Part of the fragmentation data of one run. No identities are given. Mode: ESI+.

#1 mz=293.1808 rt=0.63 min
+++, 30-100%: [114.1012]
++, 5-30%: [112.0750, 166.9476, 108.9640, 104.0093, 188.9229, 109.0650, 132.9968, 175.0935, 194.9453, 133.0554]

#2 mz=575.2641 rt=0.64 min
+++, 30-100%: [216.1218, 214.9170, 198.1109]
++, 5-30%: [232.1173, 234.1329, 198.9390, 176.0927, 378.1727, 496.7884, 172.0922, 143.1219, 112.0750, 561.9116, 113.1058, 485.2140]
+, 0-5%: [492.8824, 241.9145, 217.2360]

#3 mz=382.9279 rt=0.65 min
+++, 30-100%: [178.9525, 222.9406]
++, 5-30%: [194.9471, 216.1225, 186.1122, 198.1102]
+, 0-5%: [126.0916, 148.9423, 112.0751, 134.9621, 120.9448, 144.1023, 218.9309, 138.0527, 148.0771, 122.9630, 170.9422, 234.9314, 262.9242, 210.9248, 195.9215]

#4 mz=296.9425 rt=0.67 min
+++, 30-100%: [108.9614]
++, 5-30%: [138.9722, 109.0507, 112.9225, 163.9694, 140.9175, 170.9286, 113.9345, 166.9476, 165.0722]
+, 0-5%: [152.9893, 138.9425]

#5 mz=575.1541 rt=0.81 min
+++, 30-100%: [203.0514]
++, 5-30%: [233.0410, 205.0485, 575.1511, 213.0226, 395.0870, 323.1108, 185.0434, 114.8923, 347.0994, 155.0185, 413.1045, 359.0125, 275.0622, 557.1436, 369.1079, 109.0110, 130.0482]
+, 0-5%: [220.9813, 475.1083, 143.0149, 531.1776, 215.0184, 187.0242, 365.1046, 256.1938, 369.1652, 307.0767]

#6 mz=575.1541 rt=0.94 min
+++, 30-100%: [203.0538, 233.0405]
++, 5-30%: [275.0580, 197.0215, 110.9735, 413.1036, 150.9174, 190.9106, 317.1112, 242.8834, 256.8813, 232.8440, 302.9726]
+, 0-5%: [287.0251, 557.1455, 365.1049, 289.0552]

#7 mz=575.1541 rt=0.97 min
+++, 30-100%: [203.0520]
++, 5-30%: [233.0414, 185.0251, 104.9915, 575.1548, 395.0894, 439.1424, 365.1006, 143.0189, 310.1149, 215.0304, 116.8908, 190.9117, 254.8923, 261.0293, 155.0186]
+, 0-5%: [254.8537, 141.0370, 477.0108, 323.1125, 231.0517, 249.0916, 413.0974]

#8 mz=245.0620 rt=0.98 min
+++, 30-100%: [104.1061]
++, 5-30%: [113.0510, 127.0563, 105.1085, 115.0220]
+, 0-5%: [186.0941, 179.0177, 113.0065]

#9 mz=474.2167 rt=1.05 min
+++, 30-100%: [132.1011]
++, 5-30%: [127.0370, 143.0145, 112.0882, 202.0085, 213.9568, 130.0510, 104.0723, 198.9663, 108.0430, 277.0332, 159.0124]
+, 0-5%: [169.0400]

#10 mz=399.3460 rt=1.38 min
+++, 30-100%: [101.0585, 120.0790, 111.0452]
++, 5-30%: [159.0126, 167.0681, 131.0027, 153.0020, 112.0604, 246.1106, 129.0536, 166.0330, 192.9760, 171.0131, 284.0060, 237.0727, 119.0499, 155.0185, 161.0286, 150.0911, 151.0370, 279.0384, 167.0145, 119.0839, 101.0092]
+, 0-5%: [158.0723, 143.0187, 303.1080, 233.0084]

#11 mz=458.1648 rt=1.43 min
+++, 30-100%: [214.0851, 131.0477, 175.0371, 186.0905, 119.0471, 103.0528, 138.0521, 120.0821, 188.1085, 147.0441]
++, 5-30%: [109.0286, 242.0804, 187.0055, 159.0431, 197.0609, 161.9784, 187.0763, 175.0578, 244.0835, 192.9330, 192.0642, 204.1016, 149.9849, 237.0892, 147.0655, 116.0676, 259.9620, 376.1408]

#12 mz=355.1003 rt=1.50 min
+++, 30-100%: [119.0467, 175.0381, 191.0214, 243.0900, 147.0441, 192.1371, 192.1019, 157.0128]
++, 5-30%: [192.0361, 165.0706, 175.1305, 191.0551, 255.1076, 160.9848, 169.0445, 130.0602, 135.0491, 189.1406, 202.9998, 156.0187, 123.0436, 166.0575, 238.0852, 247.0443, 117.0348, 145.0289]
+, 0-5%: [205.0944, 199.0495]

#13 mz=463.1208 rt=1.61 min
+++, 30-100%: [180.9756]
++, 5-30%: [137.0340, 217.0322, 167.0815, 101.0080, 189.0153, 119.0478, 301.1273, 210.9740, 175.1122, 157.9897, 102.9961, 120.0781, 154.0858, 287.1085, 216.9711, 325.0732, 311.0898]
+, 0-5%: [112.0786, 218.9971, 151.0059]

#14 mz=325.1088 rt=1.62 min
+++, 30-100%: [131.0475, 119.0483, 127.0515, 174.0532, 115.0531, 146.0591, 156.0462, 106.0643]
++, 5-30%: [125.0574, 133.0653, 120.0791, 103.0527, 130.0639, 135.0905, 172.0378, 144.0791, 109.0290, 178.0523, 158.0622, 161.1077, 144.0438, 128.0482, 190.0467, 100.9797, 202.0514, 116.0592, 158.0810, 159.0450]

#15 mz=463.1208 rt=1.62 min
+++, 30-100%: [180.9747, 175.0669, 206.9905, 196.0680, 138.0231, 254.9530, 185.0309, 189.0533]
++, 5-30%: [147.0571, 177.0388, 282.9981, 155.0184, 167.0167, 175.0159, 301.1641, 299.1456, 414.7901, 306.0977, 302.0641, 124.9902, 164.9784]
+, 0-5%: [175.0390]

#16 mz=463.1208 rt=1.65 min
+++, 30-100%: [180.9749, 143.0183, 209.1147, 245.0487, 104.1080, 257.0303]
++, 5-30%: [216.9762, 203.1192, 127.0265, 162.9647, 202.9812, 185.0297, 204.9616, 155.0185, 405.1329, 208.9997]

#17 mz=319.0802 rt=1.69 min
+++, 30-100%: [175.0353, 131.0508, 173.0416, 138.9259, 138.0308, 187.0858]
++, 5-30%: [181.9763, 143.0351, 147.0403, 242.9696, 149.0601, 129.0700, 173.1020, 113.0249, 154.0858, 123.0283, 160.0740, 211.1242, 228.0629, 119.0426, 172.0604, 188.0706, 199.0928, 243.0019]

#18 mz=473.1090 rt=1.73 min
+++, 30-100%: [257.0280, 189.0572, 259.0446, 162.0918]
++, 5-30%: [294.0974, 147.0445, 174.0329, 143.0185, 163.0233, 269.0251, 287.0544, 185.0297, 245.0649, 234.0340, 231.0486, 120.0819, 243.0127, 284.1048, 130.0628, 217.0322, 260.0909, 215.0162, 139.0230, 110.9907, 239.0570, 219.0533, 282.0733, 191.0159]

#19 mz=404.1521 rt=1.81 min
+++, 30-100%: [147.0439, 119.0484, 163.0353]
++, 5-30%: [368.1364, 226.1206, 224.1641, 252.0851, 189.0533, 121.9492, 137.0581, 159.0826, 154.0687, 123.0436, 152.0712, 129.0240, 169.0625, 164.0877, 178.0597, 257.0054, 217.0373, 182.1111, 195.9841, 248.0523]
+, 0-5%: [314.1537]

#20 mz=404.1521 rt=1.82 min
+++, 30-100%: [147.0441, 119.0499, 164.0699, 189.0535, 193.1059, 189.1008, 207.0454]
++, 5-30%: [143.0599, 156.0187, 133.0646, 223.1456, 129.0304, 121.0994, 192.0349, 242.0974, 287.1074, 149.0255, 404.1466, 299.0828, 224.0268, 206.0814, 112.0837, 227.0825, 107.0490]
+, 0-5%: [376.1797, 223.0320]

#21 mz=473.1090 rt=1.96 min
+++, 30-100%: [189.0541, 191.0527, 185.0283, 231.0330, 127.0215, 175.0385, 175.0607, 215.0191]
++, 5-30%: [155.0171, 131.0195, 246.9900, 245.0291, 282.1902, 251.0379, 187.0196, 127.0368, 143.0189, 233.0234, 269.0255, 281.0304, 121.0613, 110.0965, 255.0342, 179.0170, 247.0389, 224.1236, 105.0677, 294.0254]

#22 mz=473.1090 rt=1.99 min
+++, 30-100%: [255.0338, 257.0279, 147.0455, 143.0172, 229.1256, 233.0284, 247.0403, 215.0187, 185.0311, 125.0077, 155.0187, 120.0888, 134.9897, 129.0044, 119.0499, 153.0020, 113.0073, 343.0629, 171.1133, 167.0189, 174.0798, 245.0271, 157.0135, 109.0145, 141.9886, 102.0545]
++, 5-30%: [188.0618, 231.0328]

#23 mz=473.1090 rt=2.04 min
+++, 30-100%: [189.0533, 215.0191, 388.0393, 235.0449, 143.0204, 358.1226, 247.0443, 143.1178, 257.0300, 269.0269, 363.0136, 351.0921, 140.0695, 245.0307, 217.0322, 203.0551, 173.0459, 307.0663, 139.0240, 340.9316, 139.1219, 147.0445, 185.0278, 125.0071]
++, 5-30%: [109.0109, 229.0307, 127.0218, 359.0658]

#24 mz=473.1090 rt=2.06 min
+++, 30-100%: [165.0017, 209.0295, 131.0345, 257.0287, 231.0328, 189.0533, 153.0031, 129.0009, 269.0296, 155.0187, 309.1051, 257.0494]
++, 5-30%: [271.0474, 123.0436, 233.0287, 229.0317, 413.1606, 177.0527, 262.0838, 132.0774, 283.0446, 185.0297, 155.0357, 215.0180, 287.0368, 112.1117, 181.0681, 281.0302]

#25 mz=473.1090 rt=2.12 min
+++, 30-100%: [189.0524, 185.0265, 215.0170, 155.0186, 167.0182, 217.0334, 123.0436, 187.0243, 269.0262, 177.0527, 347.0939, 120.0788, 227.0196, 331.0591, 125.0774, 216.9802, 220.0936]
++, 5-30%: [257.0273, 163.0264, 147.0441, 271.0455, 219.0486, 241.0335, 255.0344, 313.0503, 341.0474, 215.1163, 191.0168]

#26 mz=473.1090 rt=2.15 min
+++, 30-100%: [257.0284, 185.0294, 125.0075, 275.0403, 189.0403, 255.0407, 229.0351, 257.0499, 269.0296, 124.9907, 140.9629, 189.0535, 145.0269, 169.0265, 188.0706, 129.0007]
++, 5-30%: [247.0465, 155.0188, 215.0176, 164.9967, 147.0445, 347.0611, 231.1221, 223.0488, 265.0310, 138.0152, 157.0970, 215.0527]

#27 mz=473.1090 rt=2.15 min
+++, 30-100%: [143.0185, 189.0533, 185.0286, 257.0493, 234.0882, 231.0331, 233.0255, 131.0476, 123.0436, 289.0556, 201.1238, 177.0344, 217.1321, 173.0459, 205.0305, 165.0011, 307.0623]
++, 5-30%: [241.0335, 122.0575, 247.0442, 207.0949, 270.0297, 179.0344, 259.0468, 264.0807, 257.0273, 203.0514, 163.0432]

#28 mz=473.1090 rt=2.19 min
+++, 30-100%: [155.0186, 269.0307, 185.0293, 171.0285, 129.0041, 191.0175, 189.0533, 215.0177, 231.0446, 311.1390, 114.0897]
++, 5-30%: [131.0466, 197.0291, 273.0604, 159.0260, 203.1142, 271.0414, 263.0368, 209.0263, 167.1172, 247.0443, 127.0213, 109.0109, 205.0322, 257.0494, 188.0703, 255.0348, 165.0011]

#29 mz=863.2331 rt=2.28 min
+++, 30-100%: [443.1145]
++, 5-30%: [279.0341, 313.0753, 323.0574, 383.0828, 459.0868, 271.0648, 281.0566]
+, 0-5%: [187.0198, 286.9848, 203.0528, 443.1869, 263.0535, 381.1099, 379.0862, 378.0374, 411.0787, 444.1044, 351.0468, 341.0623, 349.0739, 347.0594, 276.1310, 241.0741, 237.0635, 353.0706, 561.1202, 683.1575]

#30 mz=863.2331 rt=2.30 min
+++, 30-100%: [443.1149]
++, 5-30%: [279.0341, 313.0756, 323.0591, 383.0773, 143.0186, 281.0527, 381.1097, 444.1118]
+, 0-5%: [459.0795, 263.0483, 295.0095, 163.0397, 397.0943, 669.1608, 385.0960, 363.0136, 185.0391, 370.0625, 287.0557, 249.0331, 234.9907, 407.0766, 545.1400, 237.0588, 309.0443, 411.0692, 377.0711]

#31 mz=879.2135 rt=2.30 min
+++, 30-100%: [459.0890, 279.0123, 457.0435]
++, 5-30%: [295.0115, 275.1385, 158.9952, 297.0642, 339.0339, 399.0671, 286.1438, 381.0429, 234.9872, 277.0337, 381.0073, 345.0294, 312.9952, 829.2391, 685.1242, 475.0535, 357.0247, 717.1764, 237.0066, 216.9742, 235.0231, 615.1201, 461.0934, 382.0153, 519.1042]

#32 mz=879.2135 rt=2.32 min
+++, 30-100%: [459.0888, 339.0389]
++, 5-30%: [399.0601, 379.0291, 250.9976, 457.0373, 487.0526, 486.1602, 281.0067, 443.0242, 189.0531, 279.0109, 317.9997, 383.0715, 360.9492, 176.0375, 351.0384, 216.9812, 311.9872, 376.9912]
+, 0-5%: [147.0403, 302.9915, 137.0595, 295.0103, 467.0463]

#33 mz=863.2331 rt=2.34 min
+++, 30-100%: [443.1139]
++, 5-30%: [279.0355, 323.0622, 313.0757, 383.0778, 459.0851, 309.0447, 339.0373, 347.0682]
+, 0-5%: [279.0742, 255.0249, 197.0264, 144.0640, 445.1177, 683.1805, 363.0466, 425.0861, 237.0035, 233.0128, 219.0488, 147.0404, 271.0621, 519.0963, 381.1172, 521.1068, 485.1623, 281.0655, 391.0646]

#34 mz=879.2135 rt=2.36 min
+++, 30-100%: [459.0889]
++, 5-30%: [425.0139, 445.1177, 339.0386, 233.0119, 455.1100, 279.0167, 345.0294, 164.0389, 261.9893, 399.0520, 473.0686, 545.1484, 319.0116, 475.0422, 218.9699, 307.0005, 461.0788, 485.1379, 294.0788, 555.1381, 167.0189, 207.0630, 447.0913, 296.0983, 295.0125, 457.1155, 356.0129]

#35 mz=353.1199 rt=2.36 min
+++, 30-100%: [175.0380, 129.0201]
++, 5-30%: [221.0846, 120.0445, 190.0862, 191.0694, 188.0659, 162.0922, 108.0780, 177.0251, 353.1248, 291.0628, 241.0925, 263.0875, 147.0441, 104.1071, 173.0231, 231.1102, 115.0565, 159.0583]
+, 0-5%: [271.1054]

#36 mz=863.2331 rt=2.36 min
+++, 30-100%: [443.1140, 313.0748]
++, 5-30%: [323.0590, 279.0344, 341.0707, 383.0775, 339.0380, 459.0865, 287.0601, 545.1384, 249.0254, 143.0185, 425.0874, 133.0127, 263.0150, 377.0659, 365.0782, 281.0531, 321.0281, 519.0651]
+, 0-5%: [442.1686, 477.0864, 599.1484, 280.0392, 701.1765, 219.0435, 203.0502, 381.1172]

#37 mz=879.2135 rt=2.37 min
+++, 30-100%: [459.0860, 279.0159]
++, 5-30%: [339.0421, 571.0941, 235.9736, 241.0712, 190.0577, 471.1021, 265.9830, 312.9951, 349.0739, 395.0440, 457.0458, 295.0084, 136.9404, 423.0714, 355.0158, 661.1274, 233.0179]
+, 0-5%: [366.1227, 175.0390, 295.0574]

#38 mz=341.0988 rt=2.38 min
+++, 30-100%: [179.0322, 117.0334, 133.0285, 103.0066, 101.0233, 194.0773, 169.0604, 142.1041]
++, 5-30%: [208.0960, 121.0575, 247.0769, 161.0374, 189.0814, 326.1264, 305.1247, 105.0659]
+, 0-5%: [156.0878]

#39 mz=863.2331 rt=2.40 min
+++, 30-100%: [443.1138]
++, 5-30%: [279.0345, 383.0786, 323.0615, 459.0853, 130.0496, 247.0334, 460.0917, 411.0692, 233.0128, 313.0746, 271.0646, 295.0697, 309.0446]
+, 0-5%: [256.0804, 325.0541, 377.0726, 313.0135, 407.0836, 428.1131, 521.2161, 339.0427, 249.0388, 365.1245, 286.9798, 249.0098, 379.0281, 239.0430]

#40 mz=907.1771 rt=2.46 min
+++, 30-100%: [281.0109, 345.0255, 212.9823, 457.0417, 235.0013, 324.9991, 131.0492, 425.0148, 309.0771, 306.9875, 276.9993, 429.0441, 173.9749, 443.0245]
++, 5-30%: [378.0256, 305.9829, 391.0140, 259.0599, 475.0547, 263.0033, 311.9870, 174.9796, 439.0205, 408.0117, 277.9839, 409.0222, 379.0248, 363.0136]

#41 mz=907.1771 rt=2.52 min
+++, 30-100%: [281.0112, 425.0139, 345.0230, 427.0339, 319.0060, 218.9721, 487.0775, 306.9879, 262.9976, 216.9775, 303.0449, 234.9970, 373.0213, 276.9934, 312.9955, 457.0426]
++, 5-30%: [305.0706, 456.0321, 303.0088, 409.0181, 381.0359, 251.9694, 131.0543, 294.9859, 336.0280, 451.0306, 233.9954, 275.9892]

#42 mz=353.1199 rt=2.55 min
+++, 30-100%: [123.0434, 145.0275, 119.0463, 211.1192, 290.0984, 194.1021, 112.0491, 129.0319, 225.1019, 110.0275]
++, 5-30%: [150.0910, 162.8764, 136.0602, 113.0220, 132.0735, 146.0607, 125.0581, 177.1263, 146.0986, 128.0708, 116.0625, 139.0417, 161.0283, 215.1113, 271.1472]

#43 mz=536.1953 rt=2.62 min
+++, 30-100%: [104.0704]
++, 5-30%: [119.0465, 177.0526, 120.0791, 212.1657, 129.0724, 137.0604, 160.0955, 150.0898, 162.0779]
+, 0-5%: [167.1039, 145.0258, 103.0838, 193.0512, 228.1204, 127.0370, 418.0659, 165.0544, 278.0416, 172.0424, 146.0610, 174.0570, 112.0494, 177.9877, 169.0612, 147.0444]

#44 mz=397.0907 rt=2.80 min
+++, 30-100%: [119.0487, 105.0691, 175.0349, 165.0900]
++, 5-30%: [162.0918, 147.0444, 164.1180, 164.0787, 142.1190, 104.0549, 227.1554, 111.0449, 204.0268, 129.0200, 184.0951, 334.2050, 108.0870, 167.0371, 127.0368, 339.1787, 158.0592, 201.0963, 139.0721, 140.9629, 251.0762, 227.0008, 180.9518, 211.1142]

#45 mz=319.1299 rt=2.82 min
+++, 30-100%: [182.0839, 121.0272]
++, 5-30%: [211.0869, 124.0813, 195.0906, 209.1050, 137.0589, 196.0959, 140.0487, 226.1117, 133.0242, 255.1132, 210.1160, 121.0501, 198.0759, 127.0368, 138.0884, 199.1234, 110.0990, 184.1092, 225.1012, 144.0789, 250.0312, 216.0859, 227.1189, 219.0895, 154.0687, 181.0729]

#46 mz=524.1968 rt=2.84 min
+++, 30-100%: [147.0445]
++, 5-30%: [175.0371, 119.0489, 249.0753, 193.0870, 221.0795, 139.0943, 140.0695, 171.0778, 161.0594, 151.0747, 163.0387, 347.1716, 133.1005, 275.0693, 235.0587, 109.0258, 351.0983, 129.0320, 163.0750]
+, 0-5%: [199.0502, 169.9653, 319.1320, 197.1651, 205.1195, 124.1119, 117.0554, 458.1583]

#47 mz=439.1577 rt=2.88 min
+++, 30-100%: [139.0367, 159.1143, 202.0612, 140.0453, 124.0768, 135.0455, 107.0490, 401.1970, 149.1312, 113.0212, 185.0430, 235.1176, 191.1782, 219.0639, 277.1200, 110.0707, 241.1301, 177.0559, 184.0860, 166.0919, 189.0742]
++, 5-30%: [120.0781, 132.0496, 130.0507, 170.0799, 148.0733, 277.0682, 136.0481]

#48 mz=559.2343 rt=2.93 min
+++, 30-100%: [559.2334, 335.0925]
++, 5-30%: [123.0425, 191.0692, 294.9414, 199.1199, 127.0407, 200.9668, 169.0311, 226.0213, 111.0052, 288.0518, 367.0826, 313.1173, 227.0564, 307.1208, 289.0373, 197.0749, 541.2242, 190.9642, 171.0287, 201.0354, 281.1348, 271.0589, 199.0307, 437.1668, 319.0487, 121.1025]

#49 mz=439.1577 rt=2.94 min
+++, 30-100%: [216.1018, 130.0633, 110.0711, 185.0400, 353.1096, 186.0988, 124.0735, 108.0816, 207.0649, 124.9899, 162.0524, 153.0236, 421.2246, 112.0128, 181.0451, 133.0287, 283.1201, 195.0659, 172.0880, 215.0372, 231.1484, 147.0410, 141.0163]
++, 5-30%: [233.0391, 199.1106, 276.0585, 158.1170, 174.1034]

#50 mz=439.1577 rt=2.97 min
+++, 30-100%: [145.0061, 277.0694, 141.0667, 191.0264, 189.0167, 216.1012, 105.0764, 202.0632, 122.0294, 259.0765, 181.0126, 135.0430, 113.0195, 176.0421, 111.0416, 231.0591, 215.0271, 164.0436, 175.0344, 331.1219]
++, 5-30%: [163.0360, 199.1073, 287.0075, 167.1326, 319.1227, 205.0413, 348.0868, 115.0559]

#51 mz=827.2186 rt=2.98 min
+++, 30-100%: [413.1042, 251.0526, 599.1553]
++, 5-30%: [369.1118, 275.0537, 809.2113, 233.0445, 147.0440, 175.0390, 181.0750, 259.0266, 827.2294, 617.1541, 193.0481, 412.1563, 255.0855, 227.0408, 395.0787, 136.0401, 471.1320, 212.0344, 455.1170, 347.0938, 221.0564, 300.1450, 419.0986, 681.1530, 345.0551]

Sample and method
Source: Oldenlandia diffusa
Acquired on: 6545 Q-TOF LC/MS
Study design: Herbal medicine extract of Oldenlandia diffusa (BHSSC) was prepared with 50% ethanol and profiled by LC-Q-TOF in positive ion mode. Five replicate data-dependent acquisition runs are provided with no comparison groups.
Preparation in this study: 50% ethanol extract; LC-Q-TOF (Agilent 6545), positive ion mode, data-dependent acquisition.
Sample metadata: material: herbal medicine (traditional Chinese medicine) extract; extract: 50% ethanol
Data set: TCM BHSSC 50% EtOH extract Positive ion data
